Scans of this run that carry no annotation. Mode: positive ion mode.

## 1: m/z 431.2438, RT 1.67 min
299.900 11
288.216 7
274.139 7
272.150 6
218.121 15
217.114 100
203.101 6
200.105 7
185.093 7
181.086 9
158.090 6
157.098 11
142.118 6
127.090 7

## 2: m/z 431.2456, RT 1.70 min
318.159 9
257.147 9
244.140 8
232.134 8
227.099 9
219.120 7
218.116 14
217.117 100
199.106 8
187.140 12
154.092 7
149.023 7
120.076 8
88.106 7

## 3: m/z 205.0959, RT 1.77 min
188.067 24
170.055 52
159.090 22
147.061 36
146.060 100
144.080 85
143.073 58
142.062 52
132.078 23
130.065 50
118.068 73
117.054 13
115.055 32
91.053 31

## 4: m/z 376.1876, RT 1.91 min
312.191 54
295.177 15
294.175 19
266.140 15
239.136 100
233.126 16
229.155 40
217.098 18
182.063 13
181.096 49
170.057 14
153.103 28
125.071 19
70.067 13

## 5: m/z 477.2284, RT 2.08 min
378.113 12
377.675 11
249.089 31
247.119 14
245.110 10
230.161 17
229.153 100
214.052 25
185.093 13
168.065 29
157.094 16
151.061 40
150.053 24
111.094 10

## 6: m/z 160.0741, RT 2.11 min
160.074 100
158.058 4
145.051 5
144.043 6
140.051 5
132.071 6
130.070 5
119.051 7
118.064 24
117.057 24
115.059 5
96.048 6
95.048 5
91.055 4

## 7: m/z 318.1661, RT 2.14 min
301.175 12
300.170 100
244.165 22
227.116 26
187.125 7
181.093 29
153.102 15
151.087 9
147.112 16
130.064 10
125.069 8
120.080 9
84.079 7
70.067 11

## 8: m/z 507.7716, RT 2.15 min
476.263 22
474.212 51
473.225 28
346.151 27
345.171 42
314.173 100
266.124 63
237.112 34
226.121 22
217.118 70
209.097 21
208.109 23
195.097 21
191.080 24

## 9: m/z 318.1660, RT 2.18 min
301.175 23
300.167 100
255.115 33
245.131 13
244.168 42
227.117 53
217.130 16
181.098 15
153.101 24
147.110 24
125.070 24
102.093 17
84.081 14
70.066 13

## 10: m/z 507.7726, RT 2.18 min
474.207 33
473.221 25
363.177 22
346.151 25
345.163 25
328.690 17
328.180 20
314.169 61
266.121 31
265.114 14
217.117 100
208.109 18
155.091 30
110.072 26

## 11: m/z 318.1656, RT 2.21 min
301.172 20
300.169 100
255.110 21
244.164 24
228.114 20
227.116 66
226.159 18
217.128 14
153.102 16
147.112 17
125.072 34
120.082 36
84.083 13
70.066 37

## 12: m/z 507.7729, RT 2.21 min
474.212 38
473.224 18
446.214 20
363.176 27
346.154 15
345.165 19
328.183 15
314.170 66
266.122 26
237.117 19
217.117 100
191.084 18
155.093 15
110.069 20

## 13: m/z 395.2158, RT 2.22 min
363.182 13
345.167 15
266.122 100
251.137 11
249.098 17
233.100 13
221.104 18
217.118 60
211.144 21
183.149 19
178.130 17
155.092 90
110.070 27
88.040 12

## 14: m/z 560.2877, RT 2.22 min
477.158 8
444.515 8
330.202 8
285.270 10
270.156 8
245.113 20
244.120 14
243.110 8
231.098 37
229.153 21
217.118 100
203.099 19
169.093 11
148.052 13

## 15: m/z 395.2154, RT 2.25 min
339.201 19
334.175 12
328.142 30
322.181 12
267.121 12
266.121 100
249.097 30
248.103 15
229.156 27
217.117 39
183.142 16
155.094 68
127.085 14
110.071 59

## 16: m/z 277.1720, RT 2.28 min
265.204 12
264.194 30
244.130 28
227.101 16
211.141 69
183.149 100
169.133 48
151.124 11
147.079 25
142.110 16
130.052 11
86.097 47
84.044 21
70.067 36

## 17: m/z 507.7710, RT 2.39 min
474.209 28
363.171 48
329.172 16
314.168 59
286.121 15
266.120 52
246.136 13
217.115 100
209.091 18
191.079 26
181.097 18
167.119 13
155.090 29
110.072 14

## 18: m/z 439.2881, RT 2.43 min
326.207 35
245.127 11
230.152 18
229.153 100
218.131 9
215.138 9
213.122 18
212.141 10
211.144 60
187.105 9
184.144 9
183.147 56
183.073 14
116.073 9

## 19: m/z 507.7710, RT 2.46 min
474.206 23
363.179 25
346.153 25
345.170 16
328.163 18
314.172 53
300.139 22
296.160 17
266.127 53
235.122 18
218.124 17
217.118 100
191.078 15
181.097 48

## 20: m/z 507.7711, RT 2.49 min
474.214 17
459.244 15
363.182 32
328.185 17
314.177 40
300.145 27
266.127 34
235.117 23
226.121 22
217.115 100
213.125 38
183.151 19
155.090 15
70.067 25

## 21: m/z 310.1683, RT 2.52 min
300.173 41
244.165 100
227.139 24
226.151 41
217.130 52
181.099 23
148.116 30
147.112 95
130.085 40
129.100 26
120.082 47
104.054 24
84.078 17
70.067 37

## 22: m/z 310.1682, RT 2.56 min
300.170 14
245.151 10
244.163 100
227.140 12
226.153 36
217.133 49
209.130 16
147.111 16
130.087 21
129.100 8
120.081 35
104.053 28
84.083 12
70.066 52

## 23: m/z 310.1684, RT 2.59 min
300.168 21
244.165 100
226.156 30
218.137 10
217.131 42
147.114 60
130.084 33
129.101 16
120.083 28
112.077 9
104.050 19
84.080 21
71.068 11
70.067 16

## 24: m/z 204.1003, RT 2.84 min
204.100 29
202.116 17
176.078 8
175.062 13
173.079 19
172.071 23
162.057 22
161.069 8
160.069 22
159.067 100
158.061 19
145.051 13
133.050 8
121.083 9

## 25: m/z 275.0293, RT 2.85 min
275.030 100
273.205 21
272.192 11
228.099 12
207.154 11
178.028 18
176.018 12
161.045 14
157.994 10
154.980 16
140.028 11
127.090 14
123.020 14
86.095 14

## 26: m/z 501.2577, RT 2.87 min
408.196 20
399.206 16
365.222 19
337.219 59
261.119 41
245.127 34
240.161 18
233.128 26
231.119 28
230.111 100
213.085 47
183.147 41
155.079 34
136.071 20

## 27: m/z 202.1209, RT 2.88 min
202.120 91
200.096 11
179.050 7
175.063 9
172.075 8
168.085 10
161.081 8
160.071 29
159.065 100
158.957 9
158.059 17
131.073 8
130.065 12
120.044 10

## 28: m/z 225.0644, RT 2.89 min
209.104 6
209.012 4
208.060 6
207.051 63
197.066 6
181.086 6
180.060 46
179.059 100
166.963 4
153.047 6
152.044 11
130.038 6

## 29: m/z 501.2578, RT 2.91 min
408.193 11
399.199 10
365.211 10
337.222 39
301.188 10
245.125 18
233.127 19
230.111 100
217.131 22
213.085 24
204.137 14
183.150 13
155.077 20
120.082 25

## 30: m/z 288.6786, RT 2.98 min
251.156 18
233.137 13
224.166 17
223.157 69
179.136 16
178.133 80
146.066 10
143.100 9
138.067 10
116.072 35
110.073 100
86.101 14
83.059 8
70.066 22

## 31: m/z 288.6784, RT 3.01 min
251.152 24
234.123 11
224.152 14
223.153 69
206.137 8
179.136 13
178.134 63
149.109 8
116.071 25
111.074 10
110.072 100
95.063 13
86.095 8
70.065 15

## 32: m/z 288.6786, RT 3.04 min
283.099 9
251.146 23
224.152 14
223.151 52
220.112 6
178.134 50
175.055 8
159.064 7
116.070 12
110.071 100
86.095 11
84.084 6
83.059 6
70.073 6

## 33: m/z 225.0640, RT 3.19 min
208.068 4
207.054 33
197.065 6
180.061 8
179.059 100
178.028 6
171.056 7
170.066 7
153.047 8
128.047 6
120.034 6

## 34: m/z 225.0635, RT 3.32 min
225.066 24
209.058 7
208.059 3
207.052 40
197.069 5
180.051 7
179.058 100
178.041 3
155.043 4
153.034 4
152.048 16
144.016 4
130.045 5
95.082 4

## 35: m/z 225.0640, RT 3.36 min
225.062 10
208.055 10
207.055 48
197.071 13
182.082 3
180.061 13
179.058 100
171.053 4
170.057 5
154.040 4
152.050 3
146.025 4
130.041 3
126.035 3

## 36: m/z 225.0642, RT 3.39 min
225.063 12
208.057 8
207.055 33
197.069 8
181.067 2
180.062 13
179.059 100
171.051 2
170.059 4
153.043 4
152.049 5
147.054 2
143.046 2
128.045 2

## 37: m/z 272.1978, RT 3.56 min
272.200 100
270.183 19
206.119 7
198.094 5
191.949 4
187.097 6
185.080 13
184.080 7
176.061 6
172.079 14
160.068 5
159.071 17
158.058 5
104.054 5

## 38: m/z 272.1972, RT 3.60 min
272.199 100
270.186 39
257.761 10
256.177 6
233.921 8
216.093 8
198.091 8
186.087 8
185.081 20
184.072 24
173.083 9
172.079 28
159.068 25
146.051 8

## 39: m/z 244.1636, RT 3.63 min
242.152 32
217.125 11
200.085 19
198.091 15
186.066 14
185.075 17
184.084 12
175.053 43
174.054 13
172.075 51
160.065 25
159.067 100
130.068 15
118.066 12

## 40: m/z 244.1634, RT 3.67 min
242.156 18
199.091 12
189.081 11
186.054 11
184.083 18
176.061 13
175.062 29
174.055 42
172.075 43
168.080 19
160.074 25
159.066 100
146.060 38
98.064 12

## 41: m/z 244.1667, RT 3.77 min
244.169 100
242.151 16
226.101 4
197.088 6
188.066 4
187.094 4
185.084 10
184.075 20
175.058 19
172.080 16
168.085 5
160.069 16
159.067 47
145.051 6

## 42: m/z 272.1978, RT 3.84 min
272.198 100
270.184 51
198.093 13
188.057 6
186.089 10
185.081 29
184.071 35
178.054 10
173.079 7
172.075 17
160.072 14
159.068 51
145.051 5
132.045 5

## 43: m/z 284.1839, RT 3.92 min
226.118 75
202.105 33
200.070 35
198.090 100
196.078 43
186.057 43
185.083 35
175.056 46
174.055 85
172.070 41
162.058 58
160.076 82
159.067 82
156.077 35

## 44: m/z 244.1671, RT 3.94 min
244.168 100
242.152 23
198.091 4
186.081 7
185.081 8
184.073 24
175.061 6
173.083 4
172.080 9
168.079 5
160.067 12
159.067 56
158.060 4
146.058 4

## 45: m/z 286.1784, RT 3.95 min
270.177 26
240.136 26
199.085 22
198.088 79
188.065 33
186.057 59
185.079 43
184.075 100
183.069 30
176.071 36
175.059 68
172.068 24
159.066 93
146.058 31

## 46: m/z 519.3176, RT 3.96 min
456.093 5
393.837 6
330.886 6
311.199 5
284.700 5
261.167 22
260.166 100
259.152 11
258.148 20
242.162 5
193.090 5
186.087 4
179.102 6
162.052 5

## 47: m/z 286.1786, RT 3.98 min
286.181 100
284.196 10
212.113 10
199.095 18
198.093 25
186.057 13
184.075 32
175.065 31
172.075 14
160.079 15
159.068 22
158.060 15
156.075 12
146.061 27

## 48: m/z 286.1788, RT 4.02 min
286.179 100
226.122 9
200.104 8
199.095 8
198.093 15
188.070 11
186.059 12
185.077 8
184.073 23
183.073 8
175.063 19
172.074 11
160.072 17
159.067 23

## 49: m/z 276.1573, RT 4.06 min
274.180 75
272.206 10
231.155 7
202.092 9
188.068 24
178.046 13
176.060 23
175.062 100
174.083 12
172.075 10
159.062 19
147.069 7
132.041 8
111.087 8

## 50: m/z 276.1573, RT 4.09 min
274.180 100
273.206 35
259.154 9
188.067 33
178.049 45
176.063 20
175.062 86
174.057 24
163.147 11
159.064 21
147.064 17
146.082 9
132.046 22
104.054 10

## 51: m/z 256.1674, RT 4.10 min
256.166 24
214.115 16
202.084 21
198.085 16
188.071 20
186.057 100
185.079 20
184.073 30
175.061 77
172.072 49
168.076 14
162.056 38
159.065 87
147.068 38

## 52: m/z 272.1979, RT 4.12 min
272.199 100
270.185 32
198.089 3
186.088 11
185.082 20
184.075 26
175.062 4
173.077 7
172.075 22
168.082 3
160.071 7
159.066 42
158.060 4
120.045 2

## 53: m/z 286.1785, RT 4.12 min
286.177 100
212.112 12
198.089 35
186.070 12
185.084 10
184.074 23
176.075 12
175.061 23
174.051 12
172.074 12
162.054 20
159.065 28
158.058 21
130.067 10

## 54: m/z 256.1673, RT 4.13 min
256.166 28
240.132 17
198.093 18
188.065 31
186.053 82
185.079 21
176.065 23
175.061 47
172.072 100
162.052 21
159.065 92
147.065 18
146.062 21
120.040 14

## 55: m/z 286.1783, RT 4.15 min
286.177 100
199.092 14
198.089 43
188.071 19
184.074 45
183.070 18
176.071 14
175.060 42
172.075 24
162.055 13
160.072 16
159.065 69
158.059 16
147.071 12

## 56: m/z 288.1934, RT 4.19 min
288.193 100
286.182 30
270.188 6
198.089 26
186.083 11
184.073 20
183.068 10
176.062 7
175.061 18
172.076 11
162.054 9
160.074 7
159.068 26
158.060 10

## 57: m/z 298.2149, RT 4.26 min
298.213 100
296.195 11
201.108 6
199.097 8
198.086 7
184.071 9
174.054 7
173.076 10
172.078 6
161.069 9
160.077 7
159.065 25
144.039 7
120.048 6

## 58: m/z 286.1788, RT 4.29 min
286.180 100
284.199 12
199.096 12
198.090 53
188.069 21
185.082 11
184.073 45
183.064 17
176.068 11
175.059 35
172.076 17
162.055 18
159.067 58
158.058 19

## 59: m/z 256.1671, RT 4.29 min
214.083 12
202.080 15
188.067 28
187.059 11
186.052 100
185.080 15
184.074 48
175.061 21
172.074 24
160.080 10
159.065 44
147.063 12
146.058 16
130.062 14

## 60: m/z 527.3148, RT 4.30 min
527.320 16
448.461 8
381.267 21
357.194 7
272.197 19
271.187 13
270.185 100
269.172 5
260.175 7
256.168 5
237.149 8
229.149 5
219.092 5
191.049 7

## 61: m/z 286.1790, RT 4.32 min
286.178 100
284.197 8
226.118 7
198.089 40
185.082 9
184.074 39
183.064 13
175.061 27
173.079 6
172.074 20
162.056 12
160.076 6
159.066 35
158.059 12

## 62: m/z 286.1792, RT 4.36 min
286.180 100
199.094 12
198.089 51
186.059 21
185.081 15
184.074 60
183.067 16
175.061 27
172.073 19
162.055 13
160.069 10
159.067 45
158.059 17
146.058 11

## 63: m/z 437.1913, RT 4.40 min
437.197 100
389.184 6
321.001 8
303.122 7
297.016 10
288.997 7
280.895 8
266.960 5

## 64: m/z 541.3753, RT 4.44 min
394.255 3
353.283 2
334.759 2
310.378 2
284.189 2
277.158 3
274.197 3
273.730 2
273.202 9
272.199 63
271.191 11
270.185 100
186.104 2
172.075 3

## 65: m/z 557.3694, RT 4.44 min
318.983 7
289.203 14
288.190 33
287.181 21
286.180 100
273.206 23
272.198 83
271.187 19
270.184 99
252.913 6
229.285 7
198.092 7
185.085 8
185.010 7

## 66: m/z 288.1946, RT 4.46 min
288.196 100
286.180 32
198.089 13
188.070 6
186.084 8
185.081 7
184.074 18
183.067 8
175.061 17
172.073 12
162.054 10
160.070 6
159.067 39
158.058 7

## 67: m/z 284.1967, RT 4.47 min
284.198 18
212.104 22
199.095 20
198.089 88
188.068 29
186.057 29
185.083 33
184.074 100
183.066 20
175.061 36
172.073 23
162.050 27
159.068 61
158.059 40

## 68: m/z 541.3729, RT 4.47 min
347.176 2
314.853 4
286.181 2
273.204 8
272.199 68
271.972 2
271.185 14
270.184 100
269.266 2
246.897 3
236.895 2
186.087 4
185.081 3
103.036 2

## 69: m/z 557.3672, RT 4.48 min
420.746 6
355.107 5
307.063 7
298.204 5
288.197 25
287.190 14
286.178 100
273.202 25
272.201 66
271.190 27
270.184 100
221.078 6
185.088 5
159.065 5

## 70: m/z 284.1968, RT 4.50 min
284.199 21
212.106 17
198.089 100
186.055 43
184.074 72
183.067 36
176.069 25
175.062 25
174.055 28
172.074 29
162.056 24
159.068 69
158.060 26
146.060 17

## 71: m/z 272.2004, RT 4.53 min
272.202 100
270.186 37
199.097 2
198.091 1
186.087 6
185.082 13
184.074 23
175.061 4
173.081 3
172.075 20
168.080 2
160.070 5
159.068 31
158.060 1

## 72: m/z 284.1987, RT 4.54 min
284.200 22
212.105 17
199.097 16
198.090 90
186.056 40
185.082 21
184.073 100
183.067 16
175.061 18
174.054 16
172.075 29
159.066 46
158.060 23
146.059 16

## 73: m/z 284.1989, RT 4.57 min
284.200 33
212.106 16
199.095 15
198.091 100
186.058 22
185.080 19
184.074 83
183.068 24
175.060 14
172.076 32
162.054 17
159.067 66
158.060 21
146.059 17

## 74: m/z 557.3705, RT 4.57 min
289.198 6
288.193 45
287.186 9
286.180 53
285.202 12
284.203 18
273.205 8
272.201 48
271.186 18
270.185 100
241.122 2
172.072 4
162.047 2
160.076 4

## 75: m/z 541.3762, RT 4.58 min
349.102 1
286.183 2
274.201 2
273.204 7
272.200 62
271.188 27
270.185 100
216.121 1
185.086 2
172.083 1

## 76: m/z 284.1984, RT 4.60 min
284.200 30
240.138 16
226.121 21
199.097 19
198.090 100
186.056 32
185.082 24
184.074 80
183.068 28
175.062 19
172.074 30
160.072 17
159.067 47
158.059 23

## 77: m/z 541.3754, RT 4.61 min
274.200 2
273.206 11
272.200 100
271.190 10
270.185 68
185.084 2

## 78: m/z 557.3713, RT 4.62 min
340.368 3
289.195 6
288.292 3
288.195 40
287.183 21
286.180 100
284.206 4
273.203 23
272.199 90
271.182 11
270.184 51
205.032 4
186.087 3
160.068 3

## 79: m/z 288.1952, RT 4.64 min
288.196 100
286.181 21
199.095 3
198.090 9
188.070 5
185.080 3
184.073 9
183.068 3
176.066 3
175.061 15
172.075 4
162.054 4
159.067 16
158.061 4

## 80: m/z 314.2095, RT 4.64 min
314.209 100
312.195 16
212.110 7
199.070 7
196.078 10
185.084 16
184.077 31
176.064 8
175.062 14
174.051 8
173.077 8
172.074 43
159.070 22
158.055 10

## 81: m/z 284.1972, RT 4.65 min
284.199 22
240.139 18
202.085 19
199.097 16
198.090 100
188.070 27
186.055 72
184.074 91
183.069 21
175.062 78
174.056 19
172.075 34
159.067 32
146.059 18

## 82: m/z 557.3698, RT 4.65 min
298.219 7
296.202 4
289.207 3
288.194 15
286.176 30
273.205 13
272.200 100
271.190 8
270.184 39
260.120 3
227.060 4
186.052 3
168.077 4
120.041 3

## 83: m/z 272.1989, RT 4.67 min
272.200 100
270.185 20
188.074 3
186.078 7
185.081 7
184.073 20
175.062 5
173.079 6
172.074 23
168.077 2
160.071 5
159.068 34
158.056 3
146.060 2

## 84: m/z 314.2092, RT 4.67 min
314.211 100
312.196 20
296.199 12
210.088 13
198.089 12
196.075 14
184.077 58
176.064 11
175.061 30
174.055 15
172.074 34
160.073 19
159.066 35
158.062 13

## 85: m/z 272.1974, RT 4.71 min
272.200 100
270.183 15
189.076 3
188.069 2
186.079 8
185.080 11
184.072 16
175.066 6
174.059 4
172.076 16
168.081 2
160.068 6
159.067 38
147.066 3

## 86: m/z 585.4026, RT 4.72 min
379.167 5
314.219 6
300.205 6
299.218 38
298.212 100
297.208 8
296.204 11
289.198 24
288.191 71
286.214 7
185.082 6
172.075 4
162.057 6
159.061 6

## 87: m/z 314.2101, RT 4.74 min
314.210 100
296.201 12
188.072 12
186.087 6
184.072 15
176.068 10
175.062 16
173.080 8
172.074 26
162.057 11
160.070 11
159.067 45
158.060 11
146.056 11

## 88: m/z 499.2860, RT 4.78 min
358.189 8
357.195 33
354.242 8
353.230 100
336.347 9
330.171 8
329.155 40
295.108 8
281.141 9
211.135 14
183.099 43
169.039 18
86.095 11
85.028 8

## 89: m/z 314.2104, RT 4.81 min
314.213 100
210.091 10
198.094 11
188.070 15
185.078 8
184.074 28
176.067 12
175.063 30
174.052 15
172.075 40
162.054 9
160.073 12
159.067 42
158.059 19

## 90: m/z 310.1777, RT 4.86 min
224.105 8
210.088 18
198.087 18
196.074 20
188.071 12
185.082 27
184.074 100
183.064 17
182.091 8
182.022 7
175.058 28
172.074 22
159.067 33
132.048 7

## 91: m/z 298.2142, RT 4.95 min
298.218 100
296.201 6
210.086 3
198.093 4
196.072 3
186.085 7
185.083 11
184.074 26
173.083 5
172.076 17
168.077 3
160.071 3
159.068 19
156.085 3

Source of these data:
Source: Pseudomonas aeruginosa
Mass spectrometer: microTOF LC
Strain: PA14
Genotype: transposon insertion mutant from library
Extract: ethyl acetate/methanol
Data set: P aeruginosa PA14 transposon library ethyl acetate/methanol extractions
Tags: proteomics
